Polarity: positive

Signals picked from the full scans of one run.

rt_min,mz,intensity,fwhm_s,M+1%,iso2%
17.41,596.597,7.5e1,8,-,-
17.41,633.592,6.5e1,10,-,-
17.41,540.533,5.7e1,6,-,-
17.41,600.528,5.2e1,6,-,-
17.41,524.507,5.2e1,5,-,-
17.41,548.512,4.8e1,6,-,-
17.41,673.621,4.5e1,4,-,-
17.41,535.485,4.1e1,6,-,-
17.41,429.307,2.8e1,9,-,-
17.41,748.677,2.6e1,5,-,-
17.41,112.089,2.4e1,3,-,-
17.41,336.305,1.6e1,5,-,-
17.42,621.596,6.1e1,7,-,-
17.42,588.536,5.8e1,12,-,-
17.42,524.501,4.3e1,6,-,-
17.42,675.650,3.9e1,8,-,-
17.42,559.476,3.7e1,13,-,-
17.42,523.496,2.9e1,8,-,-
17.42,544.467,2.1e1,4,-,-
17.43,607.579,7.4e1,9,-,-
17.43,665.646,5.0e1,3,-,-
17.43,529.405,2.9e1,5,-,-
17.43,598.510,2.9e1,4,-,-
17.44,564.532,7.5e1,12,-,-
17.44,678.664,7.0e1,7,-,-
17.44,581.568,5.7e1,19,-,-
17.44,595.584,5.5e1,4,-,-
17.44,560.503,4.9e1,12,-,-
17.44,401.284,4.2e1,6,-,-
17.44,443.330,3.3e1,6,-,-
17.44,512.507,3.0e1,2,-,-
17.44,410.344,2.5e1,6,-,-
17.45,582.576,7.5e1,10,46,-
17.45,644.586,6.8e1,10,-,-
17.45,617.565,5.2e1,14,-,-
17.45,526.518,4.8e1,10,-,-
17.45,534.489,4.4e1,9,-,-
17.45,518.460,2.3e1,5,-,-
17.45,703.542,2.2e1,3,-,-
17.45,635.606,7.1e1,5,-,-
17.45,589.529,5.7e1,20,-,-
17.45,601.531,5.7e1,4,-,-
17.45,656.582,5.0e1,4,-,-
17.45,670.599,4.9e1,9,-,-
17.45,522.482,4.3e1,3,-,-
17.45,525.502,3.9e1,10,-,-
17.45,697.620,3.3e1,3,-,-
17.45,569.569,3.0e1,5,-,-
17.45,625.629,3.0e1,5,-,-
17.45,685.191,2.5e1,5,-,-
17.45,752.700,2.3e1,9,-,-
17.46,576.527,7.1e1,4,-,-
17.46,672.620,6.8e1,16,-,-
17.46,627.540,3.3e1,3,-,-
17.46,520.479,3.2e1,3,-,-
17.46,129.987,2.5e1,10,-,-
17.47,623.610,7.1e1,7,-,-
17.47,615.530,6.2e1,9,-,-
17.47,698.633,4.7e1,8,-,-
17.47,655.577,4.4e1,3,-,-
17.47,546.487,3.9e1,11,-,-
17.47,683.613,3.7e1,3,-,-
17.47,547.493,3.2e1,4,-,-
17.47,532.486,3.1e1,4,-,-
17.47,760.743,3.0e1,4,-,-
17.47,511.487,2.8e1,6,-,-
17.47,112.085,2.5e1,3,-,-
17.47,777.546,2.5e1,5,-,-
17.48,624.619,7.7e1,11,-,-
17.48,619.583,6.5e1,13,-,-
17.48,645.595,6.3e1,4,-,-
17.48,586.522,4.7e1,6,-,-
17.48,326.339,4.3e1,3,-,-
17.48,599.522,4.2e1,4,-,-
17.49,650.636,8.6e1,6,-,-
17.49,618.585,7.5e1,7,-,-
17.49,551.513,4.8e1,10,-,-
17.49,570.585,3.0e1,7,-,-
17.50,806.552,8.1e1,3,-,-
17.50,182.189,6.0e1,15,-,-
17.50,766.496,5.9e1,4,-,-
17.50,565.530,5.3e1,9,-,-
17.50,508.474,3.9e1,19,-,-
17.50,904.499,3.8e1,3,-,-
17.50,821.577,3.1e1,4,-,-
17.50,726.666,2.9e1,8,-,-
17.50,313.228,2.4e1,4,-,-
17.50,399.294,2.2e1,6,-,-
17.50,590.553,7.6e1,8,-,-
17.50,593.556,6.7e1,5,-,-
17.50,647.609,6.5e1,10,-,-
17.50,581.560,5.1e1,5,-,-
17.50,882.488,2.7e1,2,-,-
17.50,544.457,2.6e1,4,-,-
17.50,505.426,2.4e1,4,-,-
17.51,553.542,4.2e1,8,-,-
17.51,537.512,3.4e1,4,-,-
17.51,557.459,2.9e1,4,-,-
17.51,505.441,2.1e1,5,-,-
17.52,664.645,7.1e1,10,-,-
17.52,630.576,6.3e1,17,-,-
17.52,734.691,4.0e1,5,-,-
17.52,716.678,3.9e1,5,-,-
17.52,102.092,2.6e1,14,-,-
17.53,632.589,7.9e1,3,-,-
17.53,660.623,7.9e1,20,64,-
17.53,630.583,6.1e1,5,-,-
17.53,730.678,4.3e1,4,-,-
17.53,512.498,3.8e1,5,-,-
17.53,521.472,2.9e1,2,-,-
17.53,482.436,2.7e1,5,-,-
17.53,541.551,2.2e1,5,-,-
17.53,543.414,1.6e1,4,-,-
17.54,579.544,6.7e1,11,-,-
17.54,591.553,5.6e1,5,-,-
17.54,686.646,4.2e1,3,-,-
17.54,752.684,2.5e1,3,-,-
17.54,424.349,1.8e1,4,-,-
17.55,590.544,8.3e1,12,-,-
17.55,604.570,8.3e1,4,-,-
17.55,624.625,8.2e1,5,-,-
17.55,664.659,7.6e1,8,-,-
17.55,661.630,5.6e1,7,-,-
17.55,547.484,3.8e1,5,-,-
17.55,611.618,3.1e1,4,-,-
17.55,708.720,2.7e1,4,-,-
17.56,552.536,8.0e1,17,-,-
17.56,632.580,7.3e1,3,-,-
17.56,576.534,7.1e1,5,-,-
17.56,601.521,6.3e1,19,-,-
17.56,538.513,5.8e1,4,-,-
17.56,764.521,5.7e1,5,-,-
17.56,617.574,5.7e1,5,-,-
17.56,567.551,5.0e1,10,-,-
17.56,549.505,4.4e1,9,-,-
17.56,498.506,2.8e1,6,-,-
17.56,495.462,2.0e1,6,-,-
17.56,595.580,6.0e1,7,-,-
17.56,548.512,4.9e1,5,-,-
17.56,496.467,3.0e1,5,-,-
17.56,399.307,2.5e1,7,-,-
17.56,112.084,2.4e1,7,-,-
17.56,686.419,2.3e1,4,-,-
17.57,568.575,6.7e1,6,-,-
17.57,443.314,3.5e1,4,-,-
17.57,525.497,3.1e1,3,-,-
17.57,571.460,2.9e1,5,-,-
17.57,341.265,2.0e1,6,-,-
17.57,533.359,1.9e1,4,-,-
17.58,636.618,9.0e1,7,-,-
17.58,674.637,6.4e1,4,-,-
17.58,510.484,4.2e1,9,-,-
17.58,401.283,3.8e1,4,-,-
17.58,429.315,2.7e1,6,-,-
17.58,597.616,2.5e1,4,-,-
17.58,143.151,2.3e1,4,-,-
17.58,167.151,2.0e1,3,-,-
17.58,492.446,1.6e1,4,-,-
17.59,613.531,3.5e1,4,-,-
17.59,145.986,3.4e1,4,-,-
17.59,569.568,2.0e1,5,-,-
17.60,105.955,8.7e1,8,-,-
17.60,678.656,5.9e1,5,-,-
17.60,102.127,5.3e1,5,-,-
17.60,357.259,4.7e1,9,-,-
17.60,687.627,3.8e1,4,-,-
17.60,385.287,3.5e1,9,-,-
17.60,116.105,1.8e1,3,-,-
17.61,265.964,5.2e1,9,-,-
17.61,682.630,4.6e1,3,-,-
17.61,158.962,4.4e1,6,-,-
17.61,141.138,3.8e1,4,-,-
17.61,710.649,3.4e1,7,-,-
17.61,478.431,1.8e1,4,-,-
17.61,662.637,8.0e1,21,-,-
17.61,685.614,4.2e1,4,-,-
17.61,535.492,4.0e1,8,-,-
17.61,561.493,3.9e1,4,-,-
17.61,406.321,3.9e1,9,-,-
17.62,641.559,4.6e1,4,-,-
17.62,559.479,3.3e1,6,-,-
17.62,724.670,3.2e1,6,-,-
17.62,729.662,2.7e1,3,-,-
17.62,543.446,2.1e1,6,-,-
17.62,747.757,1.6e1,4,-,-
17.63,226.950,7.8e1,8,-,-
17.63,602.545,5.8e1,5,-,-
17.63,628.564,4.7e1,7,-,-
17.63,679.664,4.6e1,6,-,-
17.63,627.553,4.4e1,3,-,-
17.63,573.484,4.2e1,4,-,-
17.63,712.653,3.9e1,7,-,-
17.63,691.492,3.5e1,9,-,-
17.63,728.693,2.7e1,6,-,-
17.64,594.575,8.8e1,5,-,-
17.64,582.577,7.7e1,7,-,-
17.64,652.636,7.6e1,6,-,-
17.64,666.671,7.2e1,9,-,-
17.64,145.982,3.9e1,3,-,-
17.64,691.656,3.3e1,2,-,-
17.64,102.088,2.3e1,8,-,-
17.64,752.520,2.2e1,3,-,-
17.65,632.595,8.1e1,6,-,-
17.65,593.566,6.5e1,9,-,-
17.65,554.546,6.1e1,6,-,-
17.65,677.661,3.8e1,5,-,-
17.65,738.716,2.8e1,5,-,-
17.65,495.442,2.1e1,4,-,-
17.66,568.567,6.5e1,4,-,-
17.66,661.619,5.8e1,4,-,-
17.66,541.554,1.8e1,5,-,-
17.67,644.589,7.0e1,7,-,-
17.67,672.622,6.1e1,9,-,-
17.67,549.497,5.1e1,12,-,-
17.67,714.652,4.8e1,4,-,-
17.67,657.589,4.6e1,12,-,-
17.67,535.481,4.0e1,4,-,-
17.67,599.515,3.7e1,7,-,-
17.67,371.274,2.1e1,9,-,-
17.67,677.460,1.7e1,4,-,-
17.67,550.516,7.2e1,13,-,-
17.67,609.593,6.6e1,4,-,-
17.67,631.572,5.9e1,4,-,-
17.67,524.508,4.9e1,6,-,-
17.67,707.678,4.4e1,4,-,-
17.68,619.573,7.9e1,7,-,-
17.68,650.643,7.8e1,12,-,-
17.68,614.545,6.6e1,4,-,-
17.68,678.657,6.3e1,3,-,-
17.68,591.554,5.7e1,4,-,-
17.68,669.598,4.1e1,5,-,-
17.68,406.329,3.0e1,6,-,-
17.68,544.465,2.4e1,5,-,-
17.68,528.538,2.3e1,8,-,-
17.68,765.543,2.1e1,3,-,-
17.68,492.433,2.1e1,3,-,-
17.68,772.739,2.0e1,3,-,-
17.68,647.474,1.8e1,3,-,-
17.69,580.563,9.0e1,9,57,-
17.69,674.628,7.7e1,9,58,-
17.69,645.584,5.9e1,12,-,-
17.69,537.505,4.5e1,10,-,-
17.69,546.486,4.2e1,5,-,-
17.69,496.466,3.7e1,6,-,-
17.69,694.474,3.7e1,6,-,-
17.69,559.487,3.3e1,12,-,-
17.69,521.466,3.2e1,9,-,-
17.69,487.355,3.1e1,7,-,-
17.69,100.110,2.0e1,2,-,-
17.70,650.635,7.8e1,7,-,-
17.70,633.579,6.3e1,3,-,-
17.70,668.616,5.4e1,5,-,-
17.70,573.501,4.5e1,5,-,-
17.70,520.476,3.6e1,7,-,-
17.70,625.638,3.4e1,3,-,-
17.70,413.268,3.0e1,4,-,-
17.70,505.435,2.4e1,10,-,-
17.70,514.526,1.8e1,4,-,-
17.70,366.319,1.7e1,10,-,-
17.71,624.617,8.9e1,7,-,-
17.71,552.535,8.0e1,6,-,-
17.71,635.610,6.8e1,12,-,-
17.71,629.563,6.0e1,12,-,-
17.71,561.503,5.6e1,7,-,-
17.71,536.503,5.5e1,8,-,-
17.71,656.583,5.0e1,4,-,-
17.71,642.574,4.9e1,9,-,-
17.71,702.662,4.9e1,6,-,-
17.71,615.545,4.6e1,4,-,-
17.71,522.490,4.3e1,9,-,-
17.71,547.478,3.9e1,7,-,-
17.71,597.605,3.1e1,8,-,-
17.71,506.459,2.7e1,7,-,-
17.71,158.966,2.6e1,7,-,-
17.71,498.491,2.4e1,9,-,-
17.72,621.590,8.4e1,6,-,-
17.72,607.572,7.7e1,10,-,-
17.72,595.576,7.1e1,7,-,-
17.72,576.539,7.0e1,8,-,-
17.72,565.533,6.4e1,6,-,-
17.72,603.544,6.3e1,21,-,-
17.72,643.576,5.5e1,8,-,-
17.72,587.503,4.4e1,8,-,-
17.72,583.584,3.6e1,6,-,-
17.72,401.282,3.4e1,9,-,-
17.72,335.277,1.8e1,6,-,-
17.72,607.583,8.5e1,8,-,-
17.72,592.566,8.2e1,10,-,-
17.72,593.555,8.1e1,6,-,-
17.72,566.556,8.1e1,9,-,-
17.72,660.619,7.5e1,10,-,-
17.72,567.559,5.4e1,7,-,-
17.72,548.503,5.3e1,12,-,-
17.72,523.488,4.3e1,6,-,-
17.72,489.343,2.6e1,4,-,-
17.72,723.649,2.4e1,7,-,-
17.72,391.284,2.1e1,4,-,-
17.72,478.415,1.8e1,7,-,-
17.73,596.589,8.2e1,6,-,-
17.73,618.583,8.1e1,7,-,-
17.73,564.541,7.3e1,14,-,-
17.73,568.560,7.3e1,7,-,-
17.73,644.598,7.0e1,4,-,-
17.73,540.544,6.4e1,6,-,-
17.73,656.595,5.6e1,10,-,-
17.73,677.651,5.5e1,3,-,-
17.73,567.546,5.3e1,4,-,-
17.73,537.501,4.8e1,3,-,-
17.73,586.512,4.2e1,5,-,-
17.73,556.557,3.0e1,4,-,-
17.74,662.648,7.1e1,5,-,-
17.74,690.661,6.4e1,3,-,-
17.74,601.539,6.4e1,4,-,-
17.74,689.637,4.9e1,7,-,-
17.74,599.506,4.2e1,5,-,-
17.74,710.655,3.8e1,5,-,-
17.74,519.450,3.0e1,16,-,-
17.74,815.666,2.4e1,4,-,-
17.75,610.611,9.0e1,8,-,-
17.75,633.590,7.6e1,19,-,-
17.75,590.549,7.5e1,5,-,-
17.75,645.593,6.5e1,6,-,-
17.75,706.660,5.7e1,4,-,-
17.75,700.642,5.1e1,5,-,-
17.75,671.601,4.8e1,12,-,-
17.75,494.466,2.7e1,6,-,-
17.75,482.446,2.2e1,6,-,-
17.76,604.563,8.3e1,21,-,-
17.76,554.555,7.0e1,5,-,-
17.76,563.516,6.1e1,10,-,-
17.76,661.632,5.8e1,5,-,-
17.76,641.573,5.4e1,8,-,-
17.76,600.537,5.0e1,3,-,-
17.76,551.521,5.0e1,6,-,-
17.76,651.649,4.5e1,7,-,-
17.76,546.477,4.4e1,8,-,-
17.76,694.488,3.5e1,4,-,-
17.76,357.259,3.4e1,4,-,-
17.76,509.471,3.2e1,2,-,-
17.76,313.234,3.1e1,6,-,-
17.76,217.107,2.9e1,7,-,-
17.76,685.438,2.6e1,3,-,-
17.76,129.991,2.4e1,3,-,-
17.76,544.480,2.3e1,6,-,-
17.76,487.375,2.3e1,4,-,-
17.76,480.442,2.0e1,5,-,-
17.77,617.555,6.9e1,9,-,-
17.77,591.543,6.1e1,8,-,-
17.77,672.620,6.1e1,5,-,-
17.77,562.521,6.1e1,12,-,-
17.77,560.499,4.7e1,7,-,-
17.77,655.585,4.5e1,6,-,-
17.77,525.500,3.7e1,9,-,-
17.77,726.672,3.3e1,3,-,-
17.77,491.412,1.7e1,4,-,-
17.77,479.434,1.6e1,4,-,-
17.78,632.596,7.7e1,5,-,-
17.78,605.564,7.6e1,7,-,-
17.78,658.607,7.4e1,11,-,-
17.78,678.661,7.1e1,3,-,-
17.78,582.579,7.0e1,3,-,-
17.78,623.606,6.8e1,10,-,-
17.78,589.539,6.0e1,4,-,-
17.78,643.571,5.4e1,4,-,-
17.78,574.518,5.3e1,19,-,-
17.78,704.689,4.6e1,8,-,-
17.78,527.527,2.4e1,3,-,-
17.78,708.633,2.3e1,3,-,-
17.78,170.099,1.8e1,8,-,-
17.78,649.619,7.0e1,13,-,-
17.78,694.662,6.4e1,3,-,-
17.78,663.449,5.5e1,12,-,-
17.78,539.517,4.3e1,5,-,-
17.78,265.959,2.4e1,3,-,-
17.78,493.452,2.4e1,4,-,-
17.78,341.257,2.0e1,6,-,-
17.80,663.648,4.9e1,4,-,-
17.82,445.790,6.4e1,4,-,-
17.82,312.886,5.5e1,2,-,-
17.82,449.261,4.8e1,3,-,-
17.82,103.506,3.7e1,2,-,-
17.83,467.269,5.2e1,3,-,-
17.83,183.966,4.9e1,6,-,-
17.83,139.925,3.4e1,4,-,-
17.83,249.886,5.2e1,2,-,-
17.83,244.882,3.3e1,4,-,-
17.83,479.714,2.6e1,3,-,-
17.84,139.466,2.2e1,3,-,-
17.85,142.958,3.4e1,4,-,-
17.85,130.010,2.5e1,3,-,-
17.86,165.983,5.7e1,3,-,-
17.86,138.971,2.8e1,3,-,-
17.86,429.737,2.6e1,3,-,-
17.86,355.832,2.0e1,5,-,-
17.88,313.815,7.9e1,4,-,-
17.88,254.911,7.6e1,6,-,-
17.88,341.808,6.9e1,5,-,-
17.88,353.826,4.8e1,5,-,-
17.88,370.832,4.6e1,4,-,-
17.88,459.718,1.6e1,4,-,-
